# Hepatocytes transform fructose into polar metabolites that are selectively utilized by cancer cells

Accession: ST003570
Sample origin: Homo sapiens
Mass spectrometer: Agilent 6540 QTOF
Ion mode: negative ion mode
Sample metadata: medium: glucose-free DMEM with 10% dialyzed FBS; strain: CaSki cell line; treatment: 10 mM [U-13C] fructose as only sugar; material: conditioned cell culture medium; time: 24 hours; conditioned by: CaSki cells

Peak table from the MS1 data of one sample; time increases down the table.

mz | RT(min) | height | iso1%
222.888 | 3.09 | 7.6e2 | -
212.840 | 3.09 | 7.6e2 | -
236.863 | 3.09 | 7.5e2 | -
107.051 | 3.09 | 7.3e2 | -
237.126 | 3.09 | 6.7e2 | -
515.838 | 3.09 | 6.0e2 | -
118.002 | 3.09 | 5.5e2 | -
135.948 | 3.11 | 1.3e3 | -
123.049 | 3.11 | 8.0e2 | -
149.046 | 3.13 | 1.5e3 | -
218.105 | 3.13 | 1.1e3 | -
328.909 | 3.14 | 1.1e3 | -
302.010 | 3.14 | 7.2e2 | -
158.994 | 3.14 | 6.3e2 | -
393.899 | 3.14 | 5.8e2 | -
143.026 | 3.14 | 5.6e2 | -
241.222 | 3.14 | 5.5e2 | -
214.836 | 3.16 | 1.1e3 | -
219.082 | 3.18 | 1.1e3 | -
829.660 | 3.18 | 7.3e2 | -
894.943 | 3.18 | 5.8e2 | -
287.934 | 3.19 | 1.4e3 | -
342.602 | 3.19 | 1.3e3 | 65
188.985 | 3.19 | 1.1e3 | -
339.199 | 3.19 | 5.9e2 | -
288.975 | 3.19 | 5.9e2 | -
238.978 | 3.21 | 1.3e3 | -
494.974 | 3.21 | 1.1e3 | -
155.012 | 3.23 | 1.8e3 | -
230.992 | 3.23 | 1.3e3 | -
687.208 | 3.23 | 1.2e3 | -
218.051 | 3.23 | 1.0e3 | -
438.964 | 3.23 | 8.6e2 | -
325.192 | 3.23 | 8.0e2 | -
719.024 | 3.23 | 6.5e2 | -
238.932 | 3.23 | 6.0e2 | -
168.028 | 3.24 | 1.7e3 | -
105.938 | 3.24 | 9.9e2 | -
95.063 | 3.24 | 6.9e2 | -
886.032 | 3.24 | 6.9e2 | -
